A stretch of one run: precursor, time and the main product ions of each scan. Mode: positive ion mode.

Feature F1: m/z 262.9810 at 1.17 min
#ProductMz	Height
147.0771	8
161.1579	12
163.1263	7
171.1260	8
187.1013	11
189.0967	18
199.1202	29
201.1161	7
203.0426	9
204.0862	100
205.0728	26
207.1119	8
216.1222	39
217.1306	29
226.0821	12
227.0735	38
244.1103	33
245.1011	77

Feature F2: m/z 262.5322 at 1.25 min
#ProductMz	Height
135.0904	6
159.0553	6
161.0835	14
171.1320	6
173.0935	6
189.0975	8
199.1152	19
203.1014	9
204.0917	100
205.1053	14
207.0528	8
216.1262	35
217.0989	26
226.1099	7
227.0873	24
233.1771	6
244.1090	30
245.1032	65

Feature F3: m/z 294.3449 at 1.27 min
#ProductMz	Height
152.0977	7
154.1146	10
204.1145	6
236.1082	9
248.0717	14
276.1609	100
277.1335	10

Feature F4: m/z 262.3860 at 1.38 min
#ProductMz	Height
143.1086	5
157.1278	4
159.0364	6
161.1273	10
189.1084	12
196.9424	4
199.1111	25
201.1197	4
203.0770	9
204.0780	100
205.1169	8
209.1414	6
216.0993	34
217.1114	23
227.1534	17
243.0165	7
244.1257	43
245.0997	42

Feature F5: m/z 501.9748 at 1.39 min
#ProductMz	Height
414.0557	4
415.0229	22
436.0858	4
438.0764	7
440.0588	69
441.0485	31
456.0315	60
457.0696	20
458.0456	100
459.0431	48
464.0642	6
466.0989	94
467.0224	33
482.0825	37
482.9939	16
483.3210	6
484.0628	85
485.0220	24

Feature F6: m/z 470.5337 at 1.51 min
#ProductMz	Height
261.0784	18
263.0039	19
278.9868	23
280.9874	23
393.0814	90
394.0730	47
395.0530	20
416.0872	26
420.0929	19
434.0900	94
435.1044	100
436.0695	28
437.0448	93
438.0612	20
451.0464	19
452.0704	93
453.0725	98
454.0847	26

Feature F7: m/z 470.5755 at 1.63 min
#ProductMz	Height
243.9969	14
245.9365	14
262.0289	18
262.9952	14
281.0245	29
393.0704	100
394.0521	43
401.0537	18
416.0327	16
424.0974	15
434.0737	90
435.0822	95
436.0535	29
437.0409	46
438.1130	26
452.1037	76
453.0951	85
454.0634	22

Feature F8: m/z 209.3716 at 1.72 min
#ProductMz	Height
121.0251	4
135.1148	21
145.1210	10
163.0893	12
173.1073	51
191.0661	100

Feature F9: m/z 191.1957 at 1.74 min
#ProductMz	Height
107.1275	10
131.1468	6
135.0602	100
135.9904	5
136.8965	7
145.1472	24
149.1112	11
154.9493	4
161.0899	6
163.1605	34
171.0197	16
173.1025	96
181.0215	4
182.0221	8

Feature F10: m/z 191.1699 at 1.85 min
#ProductMz	Height
119.0744	10
121.0742	11
135.0436	100
143.0574	17
145.0489	15
149.1075	6
161.0676	50
163.0250	14
171.9595	7
173.0660	51
181.0843	7

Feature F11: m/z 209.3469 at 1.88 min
#ProductMz	Height
135.1069	16
145.0931	5
161.1021	5
163.0986	8
173.0726	35
191.0552	100

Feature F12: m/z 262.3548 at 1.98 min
#ProductMz	Height
135.0227	6
159.0500	4
161.1132	6
187.0846	6
199.1283	16
203.0005	5
204.0680	100
205.0993	11
216.0947	23
217.0692	15
226.0907	5
227.0860	17
242.0895	5
243.0449	5
244.0562	20
245.0797	32

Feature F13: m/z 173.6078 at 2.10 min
#ProductMz	Height
117.1143	61
145.1492	86
155.2098	100

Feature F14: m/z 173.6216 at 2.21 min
#ProductMz	Height
107.0094	5
130.0532	17
145.1244	100
148.9281	11
155.0417	32

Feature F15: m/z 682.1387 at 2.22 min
#ProductMz	Height
428.0904	6
454.1190	7
470.0916	6
472.1208	100
473.1048	29
474.1103	59
475.1257	15

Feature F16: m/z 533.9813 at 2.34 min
#ProductMz	Height
307.9795	47
325.9877	49
326.9910	34
345.1736	30
468.0632	33
470.0302	44
472.0739	64
473.0962	30
474.1443	77
475.1357	24
480.0453	23
486.0655	100
487.0378	31
498.0576	96
499.0987	44
515.1654	40
516.0544	99
517.0183	29

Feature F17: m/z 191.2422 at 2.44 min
#ProductMz	Height
145.1385	12
147.0598	19
149.1157	17
161.0739	4
163.0604	11
173.0698	100

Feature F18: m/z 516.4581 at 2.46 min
#ProductMz	Height
262.0362	8
308.0208	19
309.0253	8
325.9722	16
326.9920	6
327.9038	9
426.0467	8
452.0980	32
453.0743	12
454.0884	8
470.0731	100
471.0581	34
472.1124	7
479.9807	14
497.0471	12
498.0582	80
498.7097	6
499.0198	21

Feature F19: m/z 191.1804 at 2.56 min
#ProductMz	Height
135.1083	7
145.0926	14
147.0893	16
149.0811	21
163.1255	9
173.0891	100

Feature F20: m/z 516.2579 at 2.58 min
#ProductMz	Height
262.0233	7
307.9847	9
309.0385	6
325.9874	12
426.0770	10
452.0969	34
453.0582	14
454.1285	5
469.0674	4
470.0510	100
471.0845	27
472.2556	6
480.0211	6
498.0764	58
499.0401	21

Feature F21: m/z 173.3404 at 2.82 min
#ProductMz	Height
130.9585	16
131.1542	4
142.9282	50
145.1056	100
153.0774	14
155.0834	9
158.0843	32

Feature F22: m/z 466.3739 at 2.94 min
#ProductMz	Height
277.0661	20
278.9987	45
389.0435	100
390.0826	33
404.0674	84
405.0852	24
407.0679	39
408.0411	17
420.1206	10
422.0465	83
423.0740	20
433.0612	37
434.0300	12
435.0464	10
437.0953	19
448.0803	21
449.0247	24
450.0724	15

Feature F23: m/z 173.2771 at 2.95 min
#ProductMz	Height
140.8908	5
143.0749	100
145.1121	38
154.9780	4
156.1157	31

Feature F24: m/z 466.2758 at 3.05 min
#ProductMz	Height
243.9956	11
276.9884	19
278.9805	44
389.0661	100
390.0536	25
391.0454	13
404.0604	86
405.0817	25
407.0753	32
408.1061	10
422.0619	89
423.0835	18
433.0490	33
434.0242	9
437.0735	21
448.0309	26
449.0641	17
450.0304	10

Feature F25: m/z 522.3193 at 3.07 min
#ProductMz	Height
275.0110	6
316.0236	12
418.0737	8
420.0804	6
421.0192	10
422.0420	100
423.0695	30
436.0724	12
437.0323	8
445.0523	8
446.0387	10
447.0891	23
448.0441	8
460.1177	8
464.0265	24
465.0502	57
466.0309	18
478.0522	10

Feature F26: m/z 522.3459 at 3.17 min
#ProductMz	Height
316.0009	11
390.1398	11
418.0364	14
422.0598	87
423.1053	32
424.0523	10
445.0835	10
446.0897	14
447.0763	30
448.0691	14
464.0996	43
465.0379	81
466.0642	23
476.1058	13
486.0774	12
504.0739	100
505.0711	40
506.0285	13

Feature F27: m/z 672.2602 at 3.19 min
#ProductMz	Height
430.0835	25
448.0689	17
464.1056	13
465.1378	5
466.0683	100
467.0392	24

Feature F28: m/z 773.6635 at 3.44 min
#ProductMz	Height
503.9803	5
517.9647	4
657.0383	9
671.0565	5
672.0478	100
673.0083	38
673.9900	22
675.0542	5
689.9955	17
691.0356	7
692.0234	16
708.0135	30
708.9789	14
710.0291	14
726.0240	22
727.0498	10
728.0361	28
728.9829	5

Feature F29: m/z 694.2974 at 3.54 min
#ProductMz	Height
211.0399	4
437.0041	12
452.0490	100
453.0237	41
454.0140	6
470.0429	57
471.0171	28
472.0197	6
488.0112	85
488.9964	15
490.0238	4
676.1363	16

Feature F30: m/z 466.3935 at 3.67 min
#ProductMz	Height
389.0685	4
404.0638	8
413.0720	6
422.1170	7
430.0832	100
431.0367	36
432.0177	10
447.0929	7
448.0772	87
449.0337	38
450.0350	13

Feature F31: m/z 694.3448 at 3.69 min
#ProductMz	Height
430.0195	37
448.0459	19
452.0276	70
453.0955	19
466.0302	33
470.0165	52
471.0069	19
486.9606	18
488.0600	100
489.0821	42
490.1027	19
594.8517	18
630.9092	20
656.9684	20
658.0143	29
674.9914	30
676.0287	38
676.9421	18

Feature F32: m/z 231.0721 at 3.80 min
#ProductMz	Height
135.0970	36
149.0361	20
159.1458	11
161.0749	14
173.1064	15
175.0508	6
185.0876	10
187.1168	74
188.0684	8
189.0954	20
201.0735	58
202.0616	6
203.1201	100
211.0798	15
213.1125	43
214.1036	14

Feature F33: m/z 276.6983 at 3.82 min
#ProductMz	Height
125.9933	27
151.1717	21
169.0156	20
203.1058	21
205.0142	22
213.9982	20
215.1392	30
217.0243	26
226.0270	26
229.0404	100
230.0526	22
231.0685	26
241.0902	25
244.0558	20
247.0493	36
248.0009	25
258.0585	69
259.0549	62

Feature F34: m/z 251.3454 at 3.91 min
#ProductMz	Height
105.1212	4
133.0866	5
135.1739	5
145.1236	6
147.1111	12
157.0957	4
159.0732	4
173.0983	4
175.0991	11
187.1292	10
205.1362	21
215.1904	9
223.1659	17
231.2093	5
233.1129	100

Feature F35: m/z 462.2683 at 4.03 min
#ProductMz	Height
274.9780	26
275.9966	7
416.0544	27
417.0551	8
428.9646	6
434.0361	25
435.0686	7
443.0655	5
444.0407	100
445.0160	32
446.1099	5
447.0016	21
448.0042	5

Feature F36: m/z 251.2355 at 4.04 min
#ProductMz	Height
147.0940	4
161.1391	8
173.1427	4
175.1541	5
187.1552	6
203.0233	4
205.1461	7
215.1508	10
221.1353	5
231.1349	35
232.0842	9
233.1233	100

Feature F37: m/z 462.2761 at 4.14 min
#ProductMz	Height
274.9813	30
275.9547	4
416.0519	25
417.0333	6
429.0633	6
434.0482	29
435.0365	8
442.0233	6
443.0618	5
444.0412	100
444.9890	27
445.9898	8
447.0103	21
448.0266	6

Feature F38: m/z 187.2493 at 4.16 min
#ProductMz	Height
131.0532	8
141.9555	7
147.1785	7
149.0586	18
157.0844	5
159.0802	100
167.0871	18

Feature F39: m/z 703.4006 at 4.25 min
#ProductMz	Height
242.0860	35
437.1711	22
438.1757	6
444.0375	12
445.0399	6
460.0678	7
461.0257	6
462.0529	100
463.0675	25
464.0474	6
499.0575	9
500.1060	6
501.0162	6
533.1176	4
533.4523	4
533.6718	6
575.8450	6
576.3103	17

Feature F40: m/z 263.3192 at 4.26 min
#ProductMz	Height
135.1192	20
147.1082	11
151.0618	22
161.1171	13
175.0675	13
177.0869	13
189.1273	27
199.0790	12
203.1289	19
205.0717	11
217.1030	37
219.0712	13
220.0576	26
227.1100	21
235.1597	11
243.0459	17
244.0759	39
245.0693	100

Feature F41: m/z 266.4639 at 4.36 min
#ProductMz	Height
203.1176	4
205.1000	7
217.1157	100
218.0957	14
229.0862	4
247.0898	23
249.1149	33

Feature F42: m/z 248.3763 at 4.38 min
#ProductMz	Height
135.0850	6
149.0826	5
159.0958	13
161.0766	20
175.1486	6
187.0908	27
188.0752	6
189.0769	18
191.0071	6
201.1418	36
203.0969	11
205.0499	30
211.0742	9
212.1004	6
217.1128	8
219.0853	8
229.0816	100
230.0669	18

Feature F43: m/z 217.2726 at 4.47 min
#ProductMz	Height
107.1146	8
117.1456	5
123.0621	7
142.9808	8
145.0909	11
147.1046	13
157.0674	8
159.0526	8
161.0872	41
171.1086	45
173.0956	22
175.0638	60
181.0373	5
188.0358	16
189.1234	100
197.2023	10
199.0760	74
202.1260	7

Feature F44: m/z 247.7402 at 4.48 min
#ProductMz	Height
135.0992	14
161.1206	6
189.0881	6
201.0909	36
202.1006	4
205.0751	5
217.1108	6
229.0985	100
230.1081	13

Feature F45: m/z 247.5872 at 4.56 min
#ProductMz	Height
135.1027	17
161.1066	5
201.0819	34
229.0955	100
230.1031	9

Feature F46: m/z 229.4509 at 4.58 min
#ProductMz	Height
125.0532	11
158.0473	10
170.1782	4
171.0345	11
173.0393	13
183.0527	12
185.1486	6
187.1022	12
187.9805	16
193.0566	9
201.0572	100
201.2510	7
202.0716	19
206.9293	11
208.9776	12
210.0501	4
211.0736	26
214.0813	26

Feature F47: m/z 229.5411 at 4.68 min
#ProductMz	Height
157.0893	5
159.1153	8
173.0993	22
183.0916	24
185.1642	18
186.1103	5
187.0370	24
201.1031	100
202.0832	5
209.0580	5
211.0684	34
214.0812	4

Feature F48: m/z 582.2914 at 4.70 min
#ProductMz	Height
423.0839	40
432.0930	44
469.0816	49
470.1736	20
488.1291	20
490.1465	34
503.1631	21
518.1112	35
521.1394	39
522.0916	31
524.0579	39
534.1245	37
536.1160	100
537.1257	32
540.0342	20
546.1174	20
564.0537	99
565.1067	56

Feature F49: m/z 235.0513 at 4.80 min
#ProductMz	Height
111.1314	5
121.1169	5
163.1492	5
173.0898	6
175.1692	10
177.1039	24
187.1917	4
189.1645	7
199.1266	7
205.2094	10
215.1314	21
216.2009	8
217.0547	100

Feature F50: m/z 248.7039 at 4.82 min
#ProductMz	Height
135.0727	26
139.0886	33
147.1040	8
149.1081	7
161.1026	11
173.1176	35
175.1142	59
185.1595	10
187.1306	27
189.0821	26
201.1108	47
203.1149	16
205.0474	13
213.1038	17
219.1484	16
229.0966	100
230.1071	18
231.0835	48

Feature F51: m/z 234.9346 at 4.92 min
#ProductMz	Height
145.0991	10
159.0765	15
161.0839	5
173.1074	34
174.1530	5
187.1286	9
191.0538	9
215.1210	100
216.1271	12
217.0903	6

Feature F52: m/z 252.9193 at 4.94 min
#ProductMz	Height
175.1236	5
189.1527	4
205.1369	7
215.1255	8
217.1402	22
233.1414	100
234.1744	14
235.1202	75

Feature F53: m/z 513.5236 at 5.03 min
#ProductMz	Height
147.0470	4
203.1547	89
204.1625	17
221.1568	100
222.1212	20
458.4356	5
458.7326	9
475.7465	5
476.5262	7
477.0459	12
495.1166	15

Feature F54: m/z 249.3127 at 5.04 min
#ProductMz	Height
147.0689	12
159.0353	12
161.1239	18
163.1318	10
171.1229	27
173.0977	31
175.0713	11
185.1266	26
187.1383	17
189.1183	50
191.1142	23
195.0914	26
201.1138	29
203.1216	69
213.1130	100
229.0856	87
230.1182	21
231.1156	81

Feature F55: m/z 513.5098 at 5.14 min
#ProductMz	Height
203.1327	17
221.1837	18
247.1093	9
262.1320	9
380.1421	15
454.1369	12
455.1469	27
456.9808	11
466.2737	8
476.1325	15
477.1600	20
478.1483	20
479.1945	23
494.1708	100
495.1659	78
496.1163	60
496.3102	9
497.1975	30

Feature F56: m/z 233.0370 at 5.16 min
#ProductMz	Height
121.1015	12
122.1226	19
123.0996	8
135.1267	11
159.0617	8
161.0602	11
171.1316	75
173.0992	27
175.0569	17
185.0880	12
187.1447	30
189.0732	25
191.1040	34
203.0731	25
205.1678	8
213.1104	50
214.0642	8
215.1291	100

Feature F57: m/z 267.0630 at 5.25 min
#ProductMz	Height
119.1407	9
145.1920	12
147.1142	9
149.1310	47
161.0990	12
163.0756	9
171.1276	28
175.1462	20
185.1246	27
187.1701	31
189.1022	33
191.1011	27
203.1293	70
213.1095	20
221.1172	29
231.1077	100
247.0849	11
249.0980	46

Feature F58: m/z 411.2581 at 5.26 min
#ProductMz	Height
202.9727	15
261.1835	13
283.1350	14
319.0840	25
337.1310	85
338.0743	21
347.1375	16
352.0699	55
353.1536	17
364.0898	15
365.1069	16
374.0911	18
375.1343	40
376.2061	17
392.1216	54
393.1434	100
394.0787	38
395.1694	13

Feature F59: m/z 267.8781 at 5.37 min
#ProductMz	Height
121.1109	15
141.0826	15
145.1042	13
149.1161	38
161.0777	20
163.0873	15
171.1184	17
181.0724	16
185.1931	23
189.1047	24
191.1312	25
201.0970	13
203.0556	55
213.0848	28
221.0902	31
231.1285	100
249.1023	69
251.0813	18

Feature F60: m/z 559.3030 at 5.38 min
#ProductMz	Height
291.1031	100
292.1170	17
541.1437	10
542.0658	4

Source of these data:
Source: Fungi
MS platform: amaZon X
Preparation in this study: Crude extracts of fungal strains in pure culture analysed by UPLC-ESI-MS/MS on an amaZon X ion trap.
Material: crude extract of pure fungal culture
Setting: root endosphere isolate
Method: UPLC-ESI-MS/MS, amaZon X
Data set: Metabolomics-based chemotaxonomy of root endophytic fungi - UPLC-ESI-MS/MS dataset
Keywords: Endophytes, Fungi
